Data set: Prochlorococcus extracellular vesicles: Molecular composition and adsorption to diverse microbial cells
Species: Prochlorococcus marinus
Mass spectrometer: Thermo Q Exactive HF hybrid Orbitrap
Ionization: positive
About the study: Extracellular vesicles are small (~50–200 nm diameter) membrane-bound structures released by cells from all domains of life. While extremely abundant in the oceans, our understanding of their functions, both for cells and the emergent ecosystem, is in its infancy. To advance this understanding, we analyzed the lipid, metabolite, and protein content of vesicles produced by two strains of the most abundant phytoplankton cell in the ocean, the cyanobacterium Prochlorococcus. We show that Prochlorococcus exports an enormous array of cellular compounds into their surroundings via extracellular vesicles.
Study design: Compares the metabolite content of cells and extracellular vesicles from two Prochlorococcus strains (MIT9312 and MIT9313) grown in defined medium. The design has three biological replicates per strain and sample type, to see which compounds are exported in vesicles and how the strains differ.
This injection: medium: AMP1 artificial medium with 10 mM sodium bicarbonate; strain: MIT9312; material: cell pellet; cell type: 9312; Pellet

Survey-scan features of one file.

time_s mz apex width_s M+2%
87 494.043 5.4e4 73 -
88 103.098 6.9e4 91 -
92 151.035 5.9e4 96 -
93 195.121 1.4e5 88 -
93 96.064 8.5e4 95 -
93 160.133 6.7e4 100 -
93 112.095 5.4e4 23 -
94 185.115 1.5e5 18 -
94 205.109 8.0e4 124 -
94 86.097 6.1e4 9 -
94 152.093 5.5e4 102 -
94 261.131 5.4e4 91 -
95 235.081 1.3e5 95 -
95 215.125 8.8e4 18 -
95 80.949 6.8e4 9 -
95 184.920 6.1e4 13 -
98 172.133 5.3e4 96 -
100 463.163 1.6e5 78 -
100 587.453 1.3e5 126 -
100 323.057 9.0e4 54 -
100 396.146 5.6e4 11 -
101 395.125 1.7e5 61 -
101 242.223 1.3e5 146 -
101 373.094 1.1e5 87 -
101 150.128 1.1e5 16 -
101 444.271 1.1e5 8 -
101 182.173 6.9e4 61 -
101 285.029 6.5e4 95 -
101 282.030 6.3e4 94 -
101 324.077 6.3e4 66 -
101 344.228 6.3e4 94 -
101 137.090 6.0e4 92 -
101 99.069 5.9e4 76 -
101 382.130 5.8e4 18 -
102 168.069 4.8e5 28 -
102 193.133 2.0e5 16 -
102 300.192 1.6e5 7 -
102 354.051 1.3e5 7 -
102 223.977 1.1e5 101 -
102 211.180 1.0e5 146 -
102 273.148 8.6e4 14 -
102 352.321 8.0e4 38 -
102 352.201 7.1e4 44 -
102 339.345 7.0e4 94 -
102 380.874 6.8e4 9 -
102 555.318 5.9e4 41 -
102 101.116 5.4e4 92 -
103 313.176 2.4e5 10 -
103 400.244 2.3e5 11 -
103 817.511 1.6e5 8 -
103 276.196 1.6e5 106 -
103 383.217 1.4e5 8 -
103 854.566 1.4e5 6 -
103 214.100 1.3e5 11 -
103 154.086 7.1e4 10 -
103 238.119 5.8e4 33 -
103 332.186 5.5e4 24 -
104 194.085 5.3e5 10 -
104 828.550 4.6e5 7 17
104 798.539 4.2e5 6 -
104 545.457 2.7e5 6 -
104 311.258 2.1e5 6 -
104 719.486 1.9e5 5 -
104 811.463 1.7e5 7 -
104 521.456 1.6e5 6 -
104 309.242 1.3e5 6 -
104 299.121 1.3e5 4 -
104 822.548 9.9e4 4 -
104 306.181 7.4e4 14 -
105 785.451 5.8e5 8 -
105 824.518 5.4e5 6 -
105 285.242 5.4e5 6 -
105 826.534 4.7e5 6 -
105 796.525 3.7e5 6 -
105 770.509 3.4e5 6 -
105 313.273 3.4e5 6 -
105 794.508 3.2e5 6 -
105 164.040 2.9e5 6 -
105 752.462 2.7e5 6 -
105 511.257 2.7e5 6 -
105 815.496 2.3e5 7 -
105 734.497 2.2e5 6 -
105 804.493 2.1e5 6 -
105 523.472 2.0e5 6 -
105 761.449 1.7e5 6 -
105 519.441 1.3e5 5 -
105 809.446 1.3e5 7 -
105 539.289 1.2e5 5 -
105 852.551 1.2e5 6 -
105 354.337 1.2e5 31 -
105 768.493 1.1e5 5 -
105 285.036 1.1e5 4 -
105 822.502 1.0e5 6 -
105 257.150 9.5e4 21 -
105 492.324 9.4e4 7 -
105 856.580 7.5e4 6 -
105 224.090 5.8e4 22 -
106 754.477 6.0e5 6 -
106 268.014 4.5e5 16 -
106 796.486 3.6e5 6 -
106 798.501 2.4e5 6 -
106 813.481 2.1e5 7 -
106 840.514 1.7e5 5 -
106 240.142 1.2e5 12 -
106 800.514 1.1e5 5 -
106 794.470 1.1e5 6 -
106 728.461 1.0e5 5 -
106 306.030 9.5e4 22 -
106 336.326 9.0e4 42 -
106 866.528 7.0e4 5 -
106 540.426 6.3e4 4 -
106 280.166 6.2e4 4 -
106 240.171 5.7e4 35 -
106 266.007 5.6e4 78 -
107 812.481 1.5e5 11 -
107 807.430 8.9e4 7 -
107 365.207 8.2e4 10 -
107 95.044 6.5e4 69 -
107 353.353 5.8e4 7 -
107 423.183 1.6e5 7 -
107 165.139 6.0e4 100 -
108 343.111 7.8e4 4 -
108 201.160 6.6e4 47 -
109 208.181 5.7e4 99 -
109 373.094 5.4e4 5 -
110 362.987 1.7e5 6 -
111 371.281 5.6e5 6 -
111 385.296 3.5e5 7 -
111 750.407 3.4e5 8 49
111 708.512 3.0e5 7 -
111 327.080 2.8e5 7 -
111 389.254 2.7e5 7 -
111 338.342 2.4e5 148 -
111 613.229 2.1e5 7 -
111 305.132 2.0e5 6 -
111 766.516 1.9e5 5 -
111 434.032 1.9e5 5 -
111 884.444 1.9e5 7 -
111 179.064 1.6e5 7 -
111 483.647 1.5e5 7 -
111 702.214 1.5e5 4 -
111 427.264 1.3e5 4 -
111 583.377 1.2e5 4 -
111 395.363 1.2e5 19 -
111 607.255 1.1e5 7 -
111 405.273 8.9e4 8 -
111 433.782 8.1e4 4 -
111 268.218 6.0e4 8 -
112 552.432 6.3e5 7 27
112 701.409 4.7e5 8 15
112 685.436 4.0e5 8 -
112 362.297 3.4e5 7 -
112 535.430 2.9e5 8 -
112 870.431 2.5e5 6 -
112 628.194 2.0e5 6 -
112 554.176 1.9e5 6 -
112 372.279 1.7e5 7 -
112 662.469 1.5e5 7 -
112 551.424 1.5e5 7 -
112 745.507 1.5e5 8 -
112 498.804 1.2e5 6 -
112 445.636 1.1e5 6 -
112 703.214 1.1e5 4 -
112 670.468 1.1e5 4 -
112 889.512 1.1e5 7 -
112 759.523 1.0e5 8 -
112 698.499 1.0e5 6 -
112 732.469 9.7e4 5 -
112 334.479 9.3e4 6 -
112 419.314 7.4e4 4 -
112 610.184 7.2e4 22 -
112 763.517 7.1e4 9 -
112 867.540 6.2e4 4 -
113 885.552 3.9e5 7 -
113 376.313 2.8e5 6 -
113 293.095 1.3e5 8 -
113 503.887 1.0e5 5 -
113 169.980 7.5e4 8 -
114 190.050 4.7e5 6 -
114 890.518 1.8e5 13 -
114 213.033 1.7e5 7 -
114 279.159 1.7e5 8 -
114 760.520 1.4e5 8 -
114 508.545 1.3e5 7 -
114 436.342 1.3e5 5 -
114 536.576 1.1e5 8 -
114 121.029 1.1e5 7 -
114 236.164 8.3e4 11 -
115 736.525 5.0e5 8 -
115 723.511 3.2e5 8 -
115 568.427 3.1e5 7 -
115 429.240 2.3e5 7 -
115 440.410 1.1e5 5 -
115 312.253 9.7e4 17 -
115 746.510 8.2e4 7 -
115 468.442 7.6e4 5 -
115 84.058 6.5e4 7 -
115 121.076 5.7e4 8 -
116 253.064 2.9e5 6 -
116 718.546 1.8e5 7 -
